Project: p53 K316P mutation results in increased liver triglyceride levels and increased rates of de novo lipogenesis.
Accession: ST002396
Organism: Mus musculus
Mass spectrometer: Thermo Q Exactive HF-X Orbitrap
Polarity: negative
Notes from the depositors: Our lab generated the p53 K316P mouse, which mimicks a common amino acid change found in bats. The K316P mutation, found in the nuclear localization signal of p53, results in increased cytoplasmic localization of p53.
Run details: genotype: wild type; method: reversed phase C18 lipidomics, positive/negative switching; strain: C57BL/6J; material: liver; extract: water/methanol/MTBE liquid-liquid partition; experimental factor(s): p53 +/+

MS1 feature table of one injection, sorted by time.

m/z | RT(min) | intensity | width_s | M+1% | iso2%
832.664 | 12.34 | 6.7e5 | 11 | - | -
852.666 | 12.36 | 1.1e6 | 8 | - | -
1004.617 | 12.36 | 1.1e6 | 8 | - | -
653.629 | 12.36 | 1.0e6 | 7 | - | -
1508.318 | 12.36 | 9.5e5 | 5 | - | -
903.718 | 12.36 | 9.0e5 | 8 | 70 | -
391.378 | 12.36 | 8.5e5 | 5 | - | -
736.649 | 12.36 | 8.0e5 | 8 | - | -
1079.844 | 12.36 | 7.3e5 | 11 | 100 | -
616.604 | 12.36 | 6.9e5 | 7 | - | -
698.632 | 12.36 | 6.9e5 | 9 | - | -
1759.351 | 12.36 | 6.9e5 | 7 | 75 | -
844.068 | 12.36 | 6.4e5 | 15 | - | -
862.594 | 12.36 | 4.5e5 | 11 | - | -
1664.359 | 12.38 | 1.3e6 | 7 | 97 | 100
754.615 | 12.38 | 5.3e5 | 8 | - | -
943.654 | 12.38 | 5.2e5 | 11 | - | -
1692.380 | 12.38 | 4.8e5 | 11 | - | -
1733.348 | 12.38 | 4.7e5 | 8 | 98 | -
286.993 | 12.38 | 3.7e5 | 9 | - | -
629.039 | 12.38 | 3.3e5 | 28 | - | -
794.623 | 12.40 | 1.1e6 | 7 | - | -
499.039 | 12.40 | 4.9e5 | 41 | - | -
863.518 | 12.40 | 4.7e5 | 11 | - | -
842.609 | 12.43 | 1.1e6 | 4 | - | -
765.524 | 12.43 | 1.0e6 | 5 | - | -
917.651 | 12.43 | 9.3e5 | 13 | 42 | -
572.578 | 12.43 | 9.1e5 | 5 | - | -
588.574 | 12.43 | 8.4e5 | 5 | - | -
1064.659 | 12.43 | 5.8e5 | 5 | - | -
302.218 | 12.43 | 4.4e5 | 11 | - | -
854.593 | 12.45 | 5.0e5 | 22 | - | -
1184.833 | 12.45 | 4.8e5 | 46 | - | -
803.567 | 12.45 | 3.7e5 | 45 | - | -
755.495 | 12.45 | 3.2e5 | 5 | - | -
392.390 | 12.47 | 2.8e5 | 8 | - | -
1671.385 | 12.49 | 7.4e5 | 5 | 116 | -
955.609 | 12.49 | 4.9e5 | 5 | - | -
797.657 | 12.49 | 3.2e5 | 16 | - | -
1076.840 | 12.49 | 3.1e5 | 5 | - | -
497.096 | 12.49 | 2.1e5 | 26 | - | -
1799.118 | 12.52 | 6.9e5 | 20 | 90 | 33
826.635 | 12.52 | 6.6e5 | 16 | 58 | -
900.714 | 12.52 | 5.8e5 | 5 | 54 | -
772.645 | 12.52 | 4.2e5 | 16 | - | -
1688.400 | 12.52 | 2.0e5 | 7 | - | -
461.004 | 12.52 | 1.6e5 | 10 | - | -
495.008 | 12.52 | 1.2e5 | 22 | - | -
437.004 | 12.52 | 1.2e5 | 23 | - | -
649.635 | 12.54 | 9.4e5 | 8 | 24 | -
1220.848 | 12.54 | 5.8e5 | 7 | 71 | -
1004.771 | 12.54 | 4.7e5 | 5 | 57 | -
1123.782 | 12.54 | 4.3e5 | 5 | - | -
718.614 | 12.54 | 2.9e5 | 10 | - | -
739.514 | 12.54 | 1.7e5 | 22 | - | -
960.745 | 12.56 | 7.8e5 | 5 | - | -
986.760 | 12.56 | 7.7e5 | 5 | 73 | 25
397.227 | 12.56 | 6.4e5 | 12 | - | -
810.532 | 12.56 | 5.8e5 | 50 | 56 | -
905.734 | 12.56 | 4.7e5 | 7 | - | -
826.562 | 12.56 | 4.5e5 | 39 | 56 | -
341.109 | 12.56 | 4.5e5 | 10 | - | -
441.253 | 12.56 | 4.4e5 | 12 | - | -
885.552 | 12.56 | 4.2e5 | 38 | 51 | -
421.227 | 12.56 | 2.0e5 | 11 | - | -
529.306 | 12.56 | 1.8e5 | 11 | - | -
1012.776 | 12.56 | 1.8e5 | 5 | - | -
723.499 | 12.56 | 1.8e5 | 17 | - | -
1149.797 | 12.56 | 1.7e5 | 7 | - | -
350.126 | 12.56 | 1.5e5 | 20 | - | -
420.992 | 12.56 | 1.4e5 | 17 | - | -
280.984 | 12.56 | 1.1e5 | 22 | - | -
218.988 | 12.56 | 8.7e4 | 8 | - | -
309.175 | 12.58 | 1.1e6 | 12 | 17 | -
353.201 | 12.58 | 8.0e5 | 12 | 18 | -
1009.749 | 12.58 | 7.1e5 | 7 | 67 | -
1029.776 | 12.58 | 5.6e5 | 5 | - | -
790.542 | 12.58 | 4.3e5 | 46 | - | -
337.206 | 12.58 | 4.1e5 | 12 | - | -
297.153 | 12.58 | 3.4e5 | 46 | - | -
671.467 | 12.58 | 3.4e5 | 44 | - | -
321.211 | 12.58 | 3.3e5 | 44 | - | -
763.514 | 12.58 | 2.8e5 | 46 | - | -
381.232 | 12.58 | 2.6e5 | 18 | - | -
485.280 | 12.58 | 2.5e5 | 7 | - | -
242.176 | 12.58 | 2.3e5 | 18 | - | -
425.259 | 12.58 | 2.3e5 | 8 | - | -
340.204 | 12.58 | 2.2e5 | 20 | - | -
423.328 | 12.58 | 1.9e5 | 8 | - | -
740.524 | 12.58 | 1.5e5 | 23 | - | -
433.011 | 12.58 | 1.4e5 | 20 | - | -
204.989 | 12.58 | 1.4e5 | 22 | - | -
314.988 | 12.58 | 1.3e5 | 15 | - | -
327.007 | 12.58 | 1.3e5 | 15 | - | -
464.998 | 12.58 | 1.2e5 | 18 | - | -
477.017 | 12.58 | 1.1e5 | 18 | - | -
451.039 | 12.58 | 9.5e4 | 18 | - | -
347.013 | 12.58 | 9.1e4 | 18 | - | -
722.668 | 12.61 | 9.8e5 | 7 | 46 | -
706.638 | 12.61 | 8.4e5 | 5 | 41 | -
728.635 | 12.61 | 6.9e5 | 5 | - | -
696.609 | 12.61 | 6.8e5 | 5 | - | -
729.639 | 12.61 | 6.5e5 | 7 | - | -
758.645 | 12.61 | 6.3e5 | 5 | 31 | -
738.663 | 12.61 | 6.1e5 | 8 | 46 | 24
692.658 | 12.61 | 5.7e5 | 5 | 46 | -
660.632 | 12.61 | 5.2e5 | 5 | - | -
863.678 | 12.61 | 5.0e5 | 7 | 63 | 54
768.674 | 12.61 | 3.4e5 | 5 | - | -
831.598 | 12.61 | 2.6e5 | 45 | 46 | -
843.064 | 12.61 | 1.7e5 | 18 | - | -
581.528 | 12.61 | 1.6e5 | 18 | - | -
755.655 | 12.61 | 1.5e5 | 7 | - | -
836.655 | 12.61 | 1.4e5 | 14 | - | -
714.510 | 12.61 | 1.3e5 | 16 | - | -
437.023 | 12.61 | 1.1e5 | 40 | - | -
384.991 | 12.61 | 9.7e4 | 21 | - | -
941.696 | 12.63 | 9.6e5 | 7 | 45 | -
1035.767 | 12.63 | 2.7e5 | 8 | - | -
1009.684 | 12.63 | 2.4e5 | 10 | - | -
307.000 | 12.63 | 1.5e5 | 14 | - | -
845.074 | 12.63 | 1.5e5 | 25 | - | -
304.984 | 12.63 | 1.5e5 | 25 | - | -
1466.976 | 12.63 | 1.4e5 | 16 | - | -
469.029 | 12.63 | 1.2e5 | 19 | - | -
505.011 | 12.63 | 1.1e5 | 23 | - | -
863.508 | 12.65 | 3.8e5 | 8 | - | -
828.576 | 12.65 | 1.8e5 | 23 | - | -
1201.840 | 12.65 | 1.7e5 | 18 | - | -
806.498 | 12.65 | 1.5e5 | 18 | - | -
795.576 | 12.65 | 1.5e5 | 8 | - | -
276.991 | 12.65 | 1.4e5 | 15 | - | -
411.006 | 12.65 | 1.2e5 | 20 | - | -
435.007 | 12.65 | 1.2e5 | 21 | - | -
340.985 | 12.65 | 1.2e5 | 22 | - | -
547.002 | 12.65 | 1.1e5 | 15 | - | -
298.072 | 12.65 | 1.0e5 | 21 | - | -
236.996 | 12.65 | 9.8e4 | 20 | - | -
400.986 | 12.65 | 9.5e4 | 10 | - | -
259.000 | 12.65 | 9.4e4 | 14 | - | -
396.991 | 12.65 | 9.4e4 | 20 | - | -
317.004 | 12.65 | 8.1e4 | 10 | - | -
343.019 | 12.65 | 7.3e4 | 15 | - | -
1323.151 | 12.68 | 9.6e5 | 7 | - | -
779.539 | 12.68 | 8.7e5 | 7 | 46 | -
378.375 | 12.68 | 6.4e5 | 5 | - | -
769.511 | 12.68 | 6.1e5 | 7 | - | -
862.609 | 12.68 | 4.8e5 | 12 | - | -
759.481 | 12.68 | 4.3e5 | 10 | 58 | 76
900.772 | 12.68 | 3.2e5 | 5 | - | -
724.648 | 12.68 | 3.2e5 | 8 | - | -
835.534 | 12.68 | 2.5e5 | 46 | - | -
281.003 | 12.68 | 1.6e5 | 11 | - | -
463.002 | 12.68 | 1.5e5 | 12 | - | -
492.992 | 12.68 | 1.4e5 | 19 | - | -
485.005 | 12.68 | 1.4e5 | 19 | - | -
423.008 | 12.68 | 1.4e5 | 37 | - | -
401.004 | 12.68 | 1.4e5 | 15 | - | -
810.644 | 12.68 | 1.3e5 | 14 | - | -
465.018 | 12.68 | 1.3e5 | 12 | - | -
405.017 | 12.68 | 1.3e5 | 21 | - | -
501.037 | 12.68 | 1.2e5 | 15 | - | -
864.554 | 12.68 | 1.2e5 | 12 | - | -
370.994 | 12.68 | 1.2e5 | 23 | - | -
506.989 | 12.68 | 1.1e5 | 11 | - | -
491.014 | 12.68 | 1.1e5 | 25 | - | -
375.007 | 12.68 | 1.1e5 | 14 | - | -
483.008 | 12.68 | 1.0e5 | 14 | - | -
507.008 | 12.68 | 1.0e5 | 14 | - | -
583.040 | 12.68 | 9.9e4 | 7 | - | -
429.017 | 12.68 | 8.5e4 | 7 | - | -
466.995 | 12.68 | 8.4e4 | 14 | - | -
664.626 | 12.70 | 7.5e5 | 7 | 43 | -
784.625 | 12.70 | 2.6e5 | 7 | - | -
812.655 | 12.70 | 2.0e5 | 12 | - | -
490.995 | 12.70 | 1.4e5 | 23 | - | -
355.000 | 12.70 | 1.2e5 | 15 | - | -
517.011 | 12.70 | 1.1e5 | 18 | - | -
445.011 | 12.70 | 1.0e5 | 20 | - | -
443.013 | 12.70 | 9.6e4 | 11 | - | -
398.988 | 12.70 | 8.4e4 | 18 | - | -
870.705 | 12.72 | 5.4e5 | 7 | 61 | 24
824.701 | 12.72 | 5.1e5 | 11 | 62 | -
700.602 | 12.72 | 2.6e5 | 10 | - | -
678.642 | 12.72 | 2.5e5 | 5 | - | -
732.631 | 12.72 | 2.3e5 | 7 | - | -
1075.074 | 12.72 | 1.6e5 | 10 | - | -
1216.831 | 12.72 | 1.5e5 | 12 | - | -
249.978 | 12.72 | 1.3e5 | 20 | - | -
457.010 | 12.72 | 9.8e4 | 7 | - | -
374.989 | 12.72 | 8.6e4 | 8 | - | -
786.639 | 12.74 | 1.1e6 | 7 | 44 | -
1004.770 | 12.74 | 1.0e6 | 7 | 58 | 23
890.688 | 12.74 | 1.0e6 | 7 | 62 | -
916.704 | 12.74 | 4.5e5 | 8 | 65 | -
830.665 | 12.74 | 3.0e5 | 8 | - | -
1228.830 | 12.74 | 9.1e4 | 8 | - | -
1030.786 | 12.77 | 5.8e5 | 7 | 71 | -
652.626 | 12.77 | 2.4e5 | 8 | - | -
1417.916 | 12.77 | 1.9e5 | 19 | - | -
